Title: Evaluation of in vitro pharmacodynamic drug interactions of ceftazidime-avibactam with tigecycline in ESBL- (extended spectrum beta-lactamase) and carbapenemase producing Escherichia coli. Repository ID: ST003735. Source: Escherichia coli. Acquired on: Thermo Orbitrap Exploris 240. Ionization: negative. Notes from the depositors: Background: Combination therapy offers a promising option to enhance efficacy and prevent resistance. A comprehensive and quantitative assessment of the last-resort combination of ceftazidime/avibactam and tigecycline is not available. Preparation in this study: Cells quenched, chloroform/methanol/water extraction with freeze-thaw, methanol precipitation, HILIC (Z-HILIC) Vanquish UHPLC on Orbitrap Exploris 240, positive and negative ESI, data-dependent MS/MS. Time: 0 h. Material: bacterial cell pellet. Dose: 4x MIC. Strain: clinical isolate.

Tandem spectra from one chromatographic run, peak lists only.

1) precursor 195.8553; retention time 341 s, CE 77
# ++++ (> 70 %)
61.9885
# + (≤ 10 %)
45.9936

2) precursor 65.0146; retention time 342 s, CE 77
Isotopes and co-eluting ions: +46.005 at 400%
# ++++ (> 70 %)
65.0147
# + (≤ 10 %)
63.7502

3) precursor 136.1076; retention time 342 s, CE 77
# ++++ (> 70 %)
132.4631 130.2610 88.9124 52.7229 47.4797

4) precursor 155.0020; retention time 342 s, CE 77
# ++++ (> 70 %)
111.0202
# ++ (10–30 %)
41.9986

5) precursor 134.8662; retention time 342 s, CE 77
# ++++ (> 70 %)
134.8655
# + (≤ 10 %)
124.1592 99.9256 95.0738 95.0554

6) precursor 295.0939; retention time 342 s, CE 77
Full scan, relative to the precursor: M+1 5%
# ++++ (> 70 %)
137.1047
# ++ (10–30 %)
295.0936 93.0408 60.8444

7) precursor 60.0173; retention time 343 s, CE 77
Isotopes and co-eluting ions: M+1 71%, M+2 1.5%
# ++++ (> 70 %)
60.0173

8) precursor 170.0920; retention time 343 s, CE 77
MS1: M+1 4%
# ++++ (> 70 %)
153.0656
# +++ (30–70 %)
170.0916 72.0093
# ++ (10–30 %)
109.0759 72.9296

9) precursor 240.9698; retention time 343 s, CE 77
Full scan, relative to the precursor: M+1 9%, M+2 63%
# ++++ (> 70 %)
59.0139
# + (≤ 10 %)
222.2624 195.1579 70.9100

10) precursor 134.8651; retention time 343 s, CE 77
# ++++ (> 70 %)
134.8656
# + (≤ 10 %)
71.9348

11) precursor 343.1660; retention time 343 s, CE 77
# ++++ (> 70 %)
330.5489 321.8594 292.2851 140.4418 98.6042 92.0823 60.6792 54.5705

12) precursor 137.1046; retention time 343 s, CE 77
# ++++ (> 70 %)
137.1048
# + (≤ 10 %)
137.0769 136.8627

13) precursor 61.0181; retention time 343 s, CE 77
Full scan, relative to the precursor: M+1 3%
# ++++ (> 70 %)
61.0182

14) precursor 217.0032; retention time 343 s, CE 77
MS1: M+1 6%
# ++++ (> 70 %)
59.0139
# ++ (10–30 %)
174.9930
# + (≤ 10 %)
217.0037

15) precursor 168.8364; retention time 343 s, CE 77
# ++++ (> 70 %)
168.8368
# ++ (10–30 %)
131.4303 112.4147 82.4835 71.2171 61.4565 60.1386 45.3107 40.1855

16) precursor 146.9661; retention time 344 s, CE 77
# ++++ (> 70 %)
61.9884

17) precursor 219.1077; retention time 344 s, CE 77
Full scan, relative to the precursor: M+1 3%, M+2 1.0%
# ++++ (> 70 %)
137.1047

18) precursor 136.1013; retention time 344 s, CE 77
# ++++ (> 70 %)
136.1007
# + (≤ 10 %)
52.7469

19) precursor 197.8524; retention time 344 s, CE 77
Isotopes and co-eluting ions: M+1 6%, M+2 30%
# ++++ (> 70 %)
61.9885
# + (≤ 10 %)
85.5611 76.1282 53.0178

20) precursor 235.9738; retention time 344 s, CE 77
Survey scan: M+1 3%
# ++++ (> 70 %)
59.0139
# + (≤ 10 %)
86.2582 67.9276 64.8509

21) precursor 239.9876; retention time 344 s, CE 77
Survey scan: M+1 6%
# ++++ (> 70 %)
111.0204
# ++ (10–30 %)
160.9713 155.0106 97.8402 92.4985 79.5401 58.8731 57.4927 54.1284

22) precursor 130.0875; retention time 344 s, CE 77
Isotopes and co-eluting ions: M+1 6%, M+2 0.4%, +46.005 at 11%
# ++++ (> 70 %)
130.0876

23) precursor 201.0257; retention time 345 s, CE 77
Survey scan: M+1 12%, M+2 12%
# ++++ (> 70 %)
59.0139
# + (≤ 10 %)
201.0263 157.0359

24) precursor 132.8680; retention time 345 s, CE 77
# ++++ (> 70 %)
132.8680
# + (≤ 10 %)
68.2778 56.6828

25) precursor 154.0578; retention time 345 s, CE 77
# ++++ (> 70 %)
47.9995
# + (≤ 10 %)
154.0571 143.2028 139.7690 115.6108 59.0146 55.6332

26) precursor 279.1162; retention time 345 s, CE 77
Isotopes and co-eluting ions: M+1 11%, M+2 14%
# ++++ (> 70 %)
137.1050
# ++ (10–30 %)
59.0141
# + (≤ 10 %)
279.1182 135.9588 65.9226

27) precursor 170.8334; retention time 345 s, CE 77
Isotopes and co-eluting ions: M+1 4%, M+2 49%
# ++++ (> 70 %)
170.8337
# ++ (10–30 %)
164.1889 58.0163 53.0237

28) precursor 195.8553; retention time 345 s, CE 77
# ++++ (> 70 %)
61.9885
# ++ (10–30 %)
70.5815 61.1911 56.9621 56.3020 55.5272

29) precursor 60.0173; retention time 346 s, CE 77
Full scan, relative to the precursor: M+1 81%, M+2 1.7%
# ++++ (> 70 %)
60.0173
# + (≤ 10 %)
59.0140

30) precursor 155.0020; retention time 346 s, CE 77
# ++++ (> 70 %)
111.0202
# ++ (10–30 %)
41.9986
# + (≤ 10 %)
75.9777 40.0194

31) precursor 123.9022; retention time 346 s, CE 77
# ++++ (> 70 %)
123.9024
# + (≤ 10 %)
93.5120 48.0035

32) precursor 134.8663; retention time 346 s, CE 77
# ++++ (> 70 %)
134.8656
# + (≤ 10 %)
66.0880 51.9036 50.0202

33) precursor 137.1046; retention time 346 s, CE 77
# ++++ (> 70 %)
137.1047
# + (≤ 10 %)
46.0016

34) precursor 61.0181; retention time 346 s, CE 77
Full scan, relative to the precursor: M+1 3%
# ++++ (> 70 %)
61.0182
# + (≤ 10 %)
47.9247

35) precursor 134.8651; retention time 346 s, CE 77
# ++++ (> 70 %)
134.8656
# + (≤ 10 %)
61.5327 55.2009

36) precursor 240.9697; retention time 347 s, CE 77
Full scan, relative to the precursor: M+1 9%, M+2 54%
# ++++ (> 70 %)
59.0139
# + (≤ 10 %)
209.7893 208.8911

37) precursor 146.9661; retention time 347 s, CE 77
# ++++ (> 70 %)
61.9885
# + (≤ 10 %)
45.9936

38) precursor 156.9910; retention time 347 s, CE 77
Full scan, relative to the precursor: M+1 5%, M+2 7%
# ++++ (> 70 %)
59.0139
# + (≤ 10 %)
112.9233 95.0461 45.8988

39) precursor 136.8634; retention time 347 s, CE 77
# ++++ (> 70 %)
136.8628
# ++ (10–30 %)
46.0016

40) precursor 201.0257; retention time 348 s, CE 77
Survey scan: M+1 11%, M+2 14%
# ++++ (> 70 %)
59.0139
# + (≤ 10 %)
201.0254 157.0359
